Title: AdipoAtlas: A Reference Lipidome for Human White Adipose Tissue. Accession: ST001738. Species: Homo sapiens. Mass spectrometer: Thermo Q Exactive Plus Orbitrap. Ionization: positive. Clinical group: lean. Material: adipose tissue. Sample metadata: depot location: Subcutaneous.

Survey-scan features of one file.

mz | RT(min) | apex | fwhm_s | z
346.171 | 6.26 | 3.0e5 | 4 | -
534.638 | 6.26 | 2.9e5 | 4 | 3
824.653 | 6.26 | 2.9e5 | 9 | -
669.353 | 6.26 | 2.9e5 | 6 | -
826.536 | 6.26 | 2.7e5 | 4 | -
546.344 | 6.26 | 2.5e5 | 7 | -
899.561 | 6.26 | 2.4e5 | 4 | -
968.558 | 6.27 | 2.1e6 | 5 | 1
874.592 | 6.27 | 1.1e6 | 7 | 1
816.552 | 6.27 | 9.9e5 | 5 | 2
198.989 | 6.27 | 8.4e5 | 16 | -
1050.561 | 6.27 | 7.7e5 | 6 | 1
812.078 | 6.27 | 7.7e5 | 8 | 2
796.555 | 6.27 | 6.3e5 | 5 | 2
859.570 | 6.27 | 3.7e5 | 4 | 2
1132.565 | 6.27 | 3.6e5 | 5 | -
889.529 | 6.27 | 2.9e5 | 5 | -
805.592 | 6.27 | 2.9e5 | 2 | -
900.606 | 6.27 | 2.8e5 | 7 | -
214.095 | 6.27 | 2.5e5 | 9 | -
424.778 | 6.28 | 4.5e5 | 8 | 2
927.556 | 6.28 | 2.6e5 | 4 | -
879.564 | 6.28 | 2.2e5 | 5 | -
799.071 | 6.29 | 9.1e5 | 6 | -
825.086 | 6.29 | 4.6e5 | 8 | -
741.981 | 6.29 | 4.6e5 | 9 | -
794.062 | 6.29 | 4.4e5 | 6 | -
823.640 | 6.29 | 2.9e5 | 9 | -
410.762 | 6.30 | 9.0e5 | 6 | 2
819.607 | 6.30 | 8.7e5 | 11 | -
845.553 | 6.30 | 4.1e5 | 5 | 2
184.073 | 6.30 | 3.6e5 | 5 | -
880.538 | 6.30 | 3.6e5 | 5 | -
195.640 | 6.30 | 2.5e5 | 5 | -
880.573 | 6.30 | 2.3e5 | 4 | 1
159.970 | 6.31 | 1.7e6 | 7 | -
797.562 | 6.31 | 9.6e5 | 6 | 2
198.951 | 6.31 | 5.5e5 | 16 | -
1189.349 | 6.31 | 3.1e5 | 5 | 2
477.271 | 6.31 | 2.5e5 | 12 | -
820.075 | 6.32 | 9.4e5 | 7 | -
798.569 | 6.32 | 9.3e5 | 7 | -
793.561 | 6.32 | 7.3e5 | 5 | -
465.778 | 6.32 | 2.4e5 | 7 | -
884.539 | 6.32 | 5.6e5 | 6 | 1
804.045 | 6.32 | 4.1e5 | 4 | -
403.772 | 6.32 | 3.3e5 | 8 | -
465.286 | 6.32 | 2.9e5 | 8 | -
881.542 | 6.32 | 2.6e5 | 4 | -
785.506 | 6.33 | 9.3e5 | 15 | 2
785.056 | 6.33 | 7.9e5 | 5 | -
768.555 | 6.33 | 7.7e5 | 7 | 1
782.607 | 6.33 | 6.5e5 | 8 | 1
790.537 | 6.33 | 4.6e5 | 4 | -
239.978 | 6.33 | 3.9e5 | 12 | -
1190.356 | 6.33 | 3.6e5 | 5 | 2
818.510 | 6.33 | 2.4e5 | 5 | -
820.526 | 6.34 | 2.3e6 | 5 | 1
818.605 | 6.34 | 1.6e6 | 12 | -
848.576 | 6.34 | 1.4e6 | 5 | 1
778.572 | 6.34 | 1.2e6 | 6 | 1
807.068 | 6.34 | 1.1e6 | 7 | -
474.291 | 6.34 | 9.9e5 | 19 | -
806.059 | 6.34 | 7.0e5 | 9 | -
800.079 | 6.34 | 7.0e5 | 7 | 2
741.480 | 6.34 | 5.4e5 | 16 | -
917.605 | 6.34 | 4.3e5 | 6 | 1
816.641 | 6.34 | 4.2e5 | 3 | -
849.560 | 6.34 | 2.9e5 | 4 | -
930.579 | 6.34 | 2.8e5 | 2 | -
1192.372 | 6.34 | 2.6e5 | 7 | -
844.049 | 6.34 | 2.5e5 | 4 | -
814.093 | 6.34 | 2.4e5 | 8 | -
546.009 | 6.34 | 2.3e5 | 9 | -
430.265 | 6.34 | 2.3e5 | 12 | -
202.969 | 6.35 | 1.5e6 | 10 | -
846.559 | 6.35 | 1.5e6 | 5 | 1
759.609 | 6.35 | 6.3e5 | 5 | 1
823.602 | 6.35 | 2.9e5 | 5 | 1
766.066 | 6.35 | 2.8e5 | 4 | -
1170.360 | 6.35 | 2.7e5 | 3 | 1
785.560 | 6.36 | 6.1e5 | 5 | -
801.619 | 6.36 | 3.9e5 | 7 | -
928.563 | 6.36 | 3.1e5 | 7 | 1
791.540 | 6.36 | 2.5e5 | 4 | -
158.013 | 6.37 | 1.1e6 | 9 | -
820.582 | 6.37 | 8.3e5 | 7 | 2
799.576 | 6.37 | 6.2e5 | 8 | -
390.765 | 6.37 | 5.1e5 | 7 | 2
972.589 | 6.37 | 3.8e5 | 8 | 1
183.062 | 6.37 | 3.2e5 | 15 | -
765.058 | 6.37 | 2.5e5 | 2 | -
233.112 | 6.37 | 2.2e5 | 16 | -
159.970 | 6.38 | 1.9e6 | 4 | -
252.046 | 6.38 | 5.5e5 | 7 | -
782.549 | 6.38 | 5.0e5 | 3 | -
763.544 | 6.38 | 3.2e5 | 8 | -
1177.350 | 6.38 | 2.6e5 | 6 | 2
218.943 | 6.38 | 2.4e5 | 3 | -
780.531 | 6.38 | 1.9e6 | 5 | 1
888.570 | 6.38 | 1.6e6 | 7 | 1
815.636 | 6.38 | 1.3e6 | 9 | -
786.063 | 6.38 | 9.2e5 | 6 | 2
184.073 | 6.38 | 6.9e5 | 5 | -
776.521 | 6.38 | 3.1e5 | 5 | -
890.586 | 6.39 | 2.2e6 | 8 | 1
822.541 | 6.39 | 2.1e6 | 6 | 1
825.560 | 6.39 | 1.5e6 | 7 | -
800.616 | 6.39 | 7.0e5 | 8 | -
906.560 | 6.39 | 4.0e5 | 4 | -
300.946 | 6.39 | 2.8e5 | 5 | -
789.086 | 6.39 | 2.7e5 | 6 | -
1180.875 | 6.39 | 2.5e5 | 5 | 2
414.287 | 6.39 | 2.3e5 | 7 | -
1158.359 | 6.39 | 2.2e5 | 5 | 2
809.084 | 6.40 | 1.6e6 | 5 | 1
412.778 | 6.40 | 1.0e6 | 8 | 2
762.541 | 6.40 | 8.7e5 | 6 | -
214.084 | 6.40 | 5.2e5 | 9 | -
170.027 | 6.40 | 2.7e5 | 11 | -
904.544 | 6.40 | 2.3e5 | 4 | -
808.076 | 6.41 | 1.5e6 | 5 | -
786.570 | 6.41 | 1.2e6 | 3 | 1
798.093 | 6.41 | 7.5e5 | 5 | 2
1179.867 | 6.41 | 4.7e5 | 6 | 2
827.576 | 6.41 | 4.7e5 | 7 | 1
806.076 | 6.41 | 4.3e5 | 3 | -
530.351 | 6.41 | 2.8e5 | 5 | -
776.584 | 6.41 | 2.4e5 | 5 | 2
506.769 | 6.41 | 2.2e5 | 7 | -
730.575 | 6.42 | 8.5e5 | 6 | 1
797.084 | 6.42 | 7.8e5 | 7 | -
892.602 | 6.42 | 7.2e5 | 5 | 1
884.569 | 6.42 | 3.6e5 | 6 | 1
773.562 | 6.42 | 3.2e5 | 5 | 2
411.770 | 6.43 | 6.6e5 | 7 | 2
798.638 | 6.43 | 4.2e5 | 8 | -
337.285 | 6.43 | 4.1e5 | 5 | -
196.648 | 6.43 | 3.1e5 | 7 | 2
802.632 | 6.43 | 3.1e5 | 7 | 1
738.541 | 6.44 | 2.1e6 | 6 | 1
826.574 | 6.44 | 1.1e6 | 6 | -
184.073 | 6.44 | 1.1e6 | 3 | -
816.649 | 6.44 | 7.4e5 | 6 | 1
728.559 | 6.44 | 5.1e5 | 5 | 1
793.558 | 6.44 | 5.1e5 | 4 | 2
808.522 | 6.44 | 4.2e5 | 8 | -
805.068 | 6.44 | 3.4e5 | 4 | -
752.557 | 6.44 | 3.0e5 | 8 | -
882.553 | 6.44 | 2.5e5 | 9 | 1
843.548 | 6.44 | 2.4e5 | 8 | -
803.559 | 6.44 | 2.3e5 | 9 | 2
164.967 | 6.44 | 2.3e5 | 6 | -
176.983 | 6.44 | 2.3e5 | 13 | -
1166.357 | 6.44 | 2.2e5 | 2 | 1
235.013 | 6.44 | 2.2e5 | 13 | -
794.567 | 6.44 | 2.1e6 | 6 | 2
211.013 | 6.44 | 9.5e5 | 18 | -
413.786 | 6.44 | 3.7e5 | 5 | -
754.575 | 6.44 | 3.4e5 | 11 | -
714.543 | 6.44 | 2.6e5 | 7 | 1
1186.357 | 6.44 | 2.3e5 | 4 | 2
795.573 | 6.45 | 2.1e6 | 5 | 2
529.682 | 6.45 | 6.4e5 | 16 | 3
812.603 | 6.45 | 6.2e5 | 6 | -
800.546 | 6.45 | 4.3e5 | 7 | -
775.070 | 6.45 | 3.0e5 | 5 | -
175.985 | 6.46 | 1.4e6 | 21 | -
785.086 | 6.46 | 1.0e6 | 4 | -
784.078 | 6.46 | 6.5e5 | 5 | -
799.641 | 6.46 | 3.5e5 | 7 | 1
777.508 | 6.46 | 2.9e5 | 12 | -
1173.348 | 6.46 | 2.4e5 | 5 | 2
864.570 | 6.47 | 1.7e6 | 7 | 1
475.294 | 6.47 | 2.3e5 | 15 | -
399.264 | 6.48 | 5.9e5 | 8 | -
793.068 | 6.48 | 5.0e5 | 3 | 2
1163.865 | 6.48 | 3.1e5 | 6 | 2
554.370 | 6.48 | 2.3e5 | 4 | -
772.078 | 6.49 | 1.5e6 | 6 | -
771.069 | 6.49 | 1.4e6 | 6 | -
863.558 | 6.49 | 6.9e5 | 8 | -
1162.856 | 6.49 | 5.3e5 | 4 | 2
858.552 | 6.49 | 4.8e5 | 9 | 1
786.093 | 6.49 | 4.3e5 | 6 | -
856.538 | 6.49 | 4.1e5 | 3 | 1
1151.866 | 6.49 | 3.0e5 | 5 | -
789.545 | 6.49 | 2.4e5 | 6 | 1
781.052 | 6.50 | 5.9e5 | 7 | -
770.062 | 6.50 | 5.9e5 | 4 | -
214.085 | 6.50 | 5.1e5 | 15 | -
782.061 | 6.51 | 1.8e6 | 6 | -
778.552 | 6.51 | 7.5e5 | 6 | 2
1150.355 | 6.51 | 4.5e5 | 4 | 2
796.525 | 6.51 | 2.6e6 | 8 | 1
770.569 | 6.51 | 1.9e6 | 10 | -
783.068 | 6.51 | 1.7e6 | 7 | -
778.535 | 6.51 | 1.1e6 | 9 | 1
862.554 | 6.51 | 1.1e6 | 8 | -
1161.347 | 6.51 | 8.3e5 | 3 | 2
1160.340 | 6.51 | 4.4e5 | 6 | 2
1158.365 | 6.51 | 4.1e5 | 4 | 2
820.054 | 6.51 | 3.9e5 | 5 | 2
190.395 | 6.51 | 3.7e5 | 7 | -
778.010 | 6.51 | 2.6e5 | 17 | -
530.351 | 6.51 | 2.5e5 | 3 | -
771.574 | 6.52 | 2.0e6 | 6 | -
399.770 | 6.52 | 1.6e6 | 9 | 2
734.559 | 6.52 | 1.4e6 | 2 | -
704.559 | 6.52 | 1.3e6 | 6 | -
190.144 | 6.52 | 8.0e5 | 7 | -
776.072 | 6.52 | 7.7e5 | 4 | -
753.578 | 6.52 | 7.3e5 | 6 | -
778.073 | 6.52 | 6.9e5 | 5 | 2
748.575 | 6.52 | 6.5e5 | 3 | -
189.640 | 6.52 | 6.1e5 | 7 | -
857.598 | 6.52 | 5.9e5 | 6 | -
773.081 | 6.52 | 4.3e5 | 3 | -
778.604 | 6.52 | 4.1e5 | 6 | -
1147.372 | 6.52 | 4.0e5 | 5 | -
777.543 | 6.52 | 3.5e5 | 5 | 2
757.626 | 6.52 | 3.3e5 | 6 | -
189.891 | 6.52 | 3.1e5 | 6 | -
822.036 | 6.52 | 2.9e5 | 13 | -
398.762 | 6.53 | 1.3e6 | 7 | -
791.569 | 6.53 | 1.2e6 | 5 | 1
768.090 | 6.53 | 1.1e6 | 6 | -
763.492 | 6.53 | 1.0e6 | 10 | -
767.082 | 6.53 | 8.6e5 | 5 | -
751.600 | 6.53 | 3.3e5 | 7 | -
553.701 | 6.53 | 3.0e5 | 9 | -
1157.862 | 6.55 | 2.8e5 | 5 | -
780.588 | 6.55 | 2.6e5 | 9 | -
777.602 | 6.56 | 2.0e6 | 6 | -
774.638 | 6.56 | 1.4e6 | 6 | 1
758.606 | 6.56 | 1.1e6 | 3 | -
489.315 | 6.56 | 8.4e5 | 5 | 2
712.525 | 6.56 | 7.6e5 | 4 | 1
774.588 | 6.56 | 7.0e5 | 6 | -
767.542 | 6.56 | 6.3e5 | 5 | 2
705.562 | 6.56 | 6.0e5 | 7 | -
769.093 | 6.56 | 4.4e5 | 6 | -
188.401 | 6.56 | 3.2e5 | 5 | -
1147.836 | 6.56 | 3.0e5 | 4 | 1
858.601 | 6.56 | 2.6e5 | 7 | -
765.065 | 6.56 | 2.5e5 | 5 | -
554.036 | 6.56 | 2.5e5 | 22 | -
802.667 | 6.56 | 2.4e5 | 6 | -
776.576 | 6.56 | 2.4e5 | 3 | 2
1136.840 | 6.56 | 2.2e5 | 6 | -
184.073 | 6.57 | 2.2e6 | 9 | 1
768.552 | 6.57 | 1.9e6 | 7 | 1
752.520 | 6.57 | 1.2e6 | 5 | -
385.754 | 6.57 | 8.7e5 | 8 | 2
798.563 | 6.57 | 3.1e5 | 3 | -
1145.862 | 6.57 | 3.1e5 | 4 | 2
755.580 | 6.57 | 3.0e5 | 5 | 1
183.136 | 6.57 | 2.8e5 | 5 | -
851.581 | 6.57 | 2.5e5 | 5 | -
396.284 | 6.57 | 6.9e5 | 6 | 2
759.068 | 6.57 | 6.0e5 | 5 | -
836.538 | 6.57 | 4.1e5 | 7 | 1
766.535 | 6.57 | 3.7e5 | 6 | -
210.028 | 6.57 | 2.3e5 | 5 | -
814.039 | 6.57 | 2.3e5 | 6 | -
546.343 | 6.57 | 2.2e5 | 4 | -
766.572 | 6.58 | 2.6e6 | 6 | -
770.509 | 6.58 | 1.3e6 | 5 | 1
769.052 | 6.58 | 8.3e5 | 5 | -
763.994 | 6.58 | 6.4e5 | 15 | 2
765.543 | 6.58 | 4.3e5 | 7 | 2
753.036 | 6.58 | 4.0e5 | 3 | -
763.066 | 6.58 | 3.4e5 | 4 | 2
1148.340 | 6.58 | 2.7e5 | 6 | 1
830.521 | 6.58 | 2.7e5 | 4 | -
755.037 | 6.58 | 2.5e5 | 9 | -
569.045 | 6.58 | 2.4e5 | 5 | -
753.525 | 6.59 | 4.6e5 | 7 | -
765.610 | 6.59 | 3.0e5 | 3 | -
391.773 | 6.59 | 2.8e5 | 5 | -
1124.340 | 6.59 | 2.4e5 | 3 | -
718.539 | 6.60 | 2.2e6 | 6 | 1
757.053 | 6.60 | 7.0e5 | 6 | -
745.054 | 6.60 | 5.9e5 | 3 | -
772.525 | 6.61 | 9.7e5 | 9 | 1
758.062 | 6.61 | 5.9e5 | 3 | -
756.045 | 6.61 | 4.4e5 | 8 | -
766.073 | 6.61 | 3.9e5 | 7 | -
755.081 | 6.61 | 3.7e5 | 4 | 2
183.640 | 6.61 | 3.1e5 | 6 | -
1135.835 | 6.61 | 2.9e5 | 5 | -
509.805 | 6.61 | 2.7e5 | 25 | -
452.780 | 6.61 | 2.7e5 | 13 | -
752.535 | 6.61 | 2.2e5 | 5 | -
734.604 | 6.62 | 7.5e5 | 7 | -
746.062 | 6.62 | 4.8e5 | 3 | -
214.095 | 6.62 | 3.7e5 | 8 | -
832.538 | 6.62 | 3.2e5 | 6 | 1
732.046 | 6.62 | 3.0e5 | 5 | -
754.074 | 6.62 | 2.7e5 | 5 | -
392.780 | 6.62 | 2.6e5 | 5 | -
298.347 | 6.62 | 2.3e5 | 85 | -
748.623 | 6.63 | 1.1e6 | 6 | -
386.762 | 6.63 | 7.6e5 | 7 | 2
568.376 | 6.63 | 4.2e5 | 5 | -
395.767 | 6.63 | 2.2e5 | 4 | -
742.536 | 6.63 | 1.7e6 | 7 | 1
838.555 | 6.63 | 6.2e5 | 8 | 1
753.542 | 6.63 | 2.9e5 | 5 | 2
740.521 | 6.63 | 2.9e5 | 7 | -
407.275 | 6.63 | 2.3e5 | 8 | -
186.995 | 6.64 | 2.2e6 | 2 | -
808.020 | 6.64 | 8.2e5 | 15 | 1
726.505 | 6.64 | 5.7e5 | 6 | -
743.037 | 6.64 | 5.2e5 | 4 | 2
323.182 | 6.64 | 3.1e5 | 6 | -
749.626 | 6.65 | 5.5e5 | 8 | -
531.325 | 6.66 | 1.1e6 | 5 | 2
430.229 | 6.66 | 6.9e5 | 5 | -
744.495 | 6.66 | 5.6e5 | 6 | 1
158.978 | 6.66 | 3.4e5 | 62 | -
810.523 | 6.67 | 3.9e5 | 5 | -
727.509 | 6.67 | 3.4e5 | 6 | -
741.527 | 6.67 | 2.7e5 | 6 | -
804.506 | 6.67 | 2.3e5 | 5 | -
202.994 | 6.68 | 6.7e5 | 81 | -
545.026 | 6.68 | 3.9e5 | 10 | -
372.746 | 6.68 | 3.0e5 | 7 | 3
800.023 | 6.68 | 2.8e5 | 13 | -
577.720 | 6.68 | 2.4e5 | 8 | -
291.084 | 6.69 | 1.5e6 | 6 | 1
692.523 | 6.69 | 1.2e6 | 5 | 1
235.118 | 6.69 | 5.2e5 | 6 | -
714.505 | 6.69 | 2.4e5 | 5 | -
807.519 | 6.70 | 1.0e6 | 14 | 1
706.573 | 6.70 | 7.7e5 | 6 | 1
214.084 | 6.70 | 4.9e5 | 12 | -
497.307 | 6.70 | 4.0e5 | 22 | -
452.278 | 6.70 | 3.8e5 | 22 | -
351.096 | 6.70 | 2.8e5 | 6 | -
772.549 | 6.70 | 2.8e5 | 7 | -
298.186 | 6.70 | 2.4e6 | 7 | 1
379.095 | 6.70 | 6.4e5 | 6 | 1
207.123 | 6.70 | 4.6e5 | 6 | -
291.075 | 6.71 | 1.5e6 | 6 | 1
692.559 | 6.71 | 1.3e6 | 6 | -
313.066 | 6.71 | 1.1e6 | 7 | -
544.357 | 6.71 | 9.5e5 | 14 | 3
282.950 | 6.71 | 4.2e5 | 40 | -
202.000 | 6.71 | 3.4e5 | 57 | -
159.970 | 6.72 | 2.4e6 | 84 | -
678.507 | 6.72 | 1.6e6 | 6 | 1
177.981 | 6.72 | 6.6e5 | 88 | -
571.195 | 6.72 | 5.1e5 | 5 | 1
354.716 | 6.72 | 3.9e5 | 6 | -
714.541 | 6.72 | 2.8e5 | 6 | 1
175.985 | 6.73 | 1.8e6 | 64 | -
693.563 | 6.75 | 5.7e5 | 6 | -
324.700 | 6.75 | 3.8e5 | 6 | 2
700.489 | 6.75 | 3.5e5 | 6 | 1
496.304 | 6.76 | 2.2e6 | 23 | 2
559.702 | 6.76 | 4.7e5 | 25 | -
799.522 | 6.76 | 4.0e5 | 12 | -
362.958 | 6.76 | 4.0e5 | 28 | -
776.580 | 6.76 | 3.6e5 | 7 | -
178.144 | 6.76 | 2.8e5 | 7 | -
262.982 | 6.76 | 1.7e6 | 43 | 1
198.989 | 6.76 | 6.9e5 | 50 | -
156.042 | 6.76 | 4.9e5 | 6 | -
774.565 | 6.76 | 4.4e5 | 8 | 1
498.782 | 6.76 | 4.0e5 | 16 | -
487.299 | 6.76 | 4.0e5 | 7 | 2
487.791 | 6.76 | 2.6e5 | 13 | -
396.726 | 6.76 | 2.2e5 | 17 | -
280.954 | 6.77 | 1.1e6 | 41 | -
214.095 | 6.79 | 4.1e5 | 10 | 1
245.079 | 6.79 | 2.3e5 | 28 | -
344.985 | 6.81 | 7.0e5 | 31 | -
520.795 | 6.81 | 5.3e5 | 35 | -
568.711 | 6.82 | 3.1e5 | 13 | -
239.978 | 6.82 | 2.8e5 | 52 | -
158.973 | 6.83 | 9.0e5 | 62 | -
176.023 | 6.83 | 7.8e5 | 50 | -
247.004 | 6.83 | 3.5e5 | 39 | -
217.050 | 6.85 | 4.2e5 | 38 | -
193.986 | 6.85 | 4.2e5 | 53 | -
843.548 | 6.85 | 2.6e5 | 19 | 2
198.951 | 6.86 | 4.0e5 | 51 | -
176.983 | 6.88 | 3.0e5 | 54 | -
157.084 | 6.88 | 2.7e5 | 44 | -
211.013 | 6.89 | 1.2e6 | 58 | -
214.085 | 6.89 | 4.5e5 | 12 | -
179.035 | 6.89 | 3.1e5 | 26 | -
183.062 | 6.89 | 7.7e5 | 50 | 1
529.682 | 6.89 | 3.9e5 | 18 | -
199.039 | 6.90 | 2.0e6 | 50 | 1
785.506 | 6.90 | 8.8e5 | 20 | 2
201.072 | 6.90 | 3.3e5 | 35 | -
523.273 | 6.90 | 2.9e5 | 18 | 2
521.297 | 6.90 | 2.8e5 | 33 | -
